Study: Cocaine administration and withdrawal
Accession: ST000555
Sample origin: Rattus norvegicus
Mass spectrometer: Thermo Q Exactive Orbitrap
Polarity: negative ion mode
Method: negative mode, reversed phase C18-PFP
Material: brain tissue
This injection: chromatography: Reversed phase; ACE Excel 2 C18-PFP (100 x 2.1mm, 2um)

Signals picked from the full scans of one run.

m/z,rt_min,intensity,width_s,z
193.1,4.79,7.8e3,2,-
363.0,4.79,1.7e4,2,-
281.2,4.79,1.3e4,2,-
320.2,4.79,7.3e3,2,1
362.4,4.79,6.3e3,2,-
359.3,4.80,3.5e4,2,1
272.8,4.80,7.8e3,12,-
382.0,4.81,6.2e4,2,1
227.2,4.81,1.8e4,2,-
348.0,4.81,1.6e4,1,-
502.3,4.81,1.4e4,3,1
350.2,4.81,8.7e3,2,-
919.5,4.81,6.8e3,3,-
861.6,4.81,6.7e3,4,-
349.3,4.81,6.5e3,2,-
374.3,4.82,3.2e4,3,1
505.9,4.82,1.6e4,1,1
379.4,4.82,9.5e3,4,-
317.2,4.83,1.7e4,2,1
294.2,4.83,1.4e4,3,-
209.1,4.83,9.1e3,2,-
471.3,4.83,6.6e3,3,-
405.3,4.83,2.2e4,3,-
406.3,4.83,1.4e4,2,-
402.2,4.83,9.0e3,5,-
345.4,4.84,3.7e4,2,1
344.5,4.84,2.6e4,2,-
343.5,4.84,1.6e4,2,-
260.2,4.84,1.1e4,2,-
999.8,4.85,3.9e4,2,-
341.4,4.85,1.1e4,2,-
367.3,4.85,8.4e3,2,-
857.0,4.86,2.0e4,4,1
285.2,4.86,8.1e3,3,-
334.7,4.86,8.1e3,7,-
871.8,4.86,7.5e3,2,-
156.2,4.86,6.0e4,1,-
213.2,4.86,4.6e4,2,1
335.3,4.86,3.5e4,2,1
418.9,4.86,1.8e4,3,-
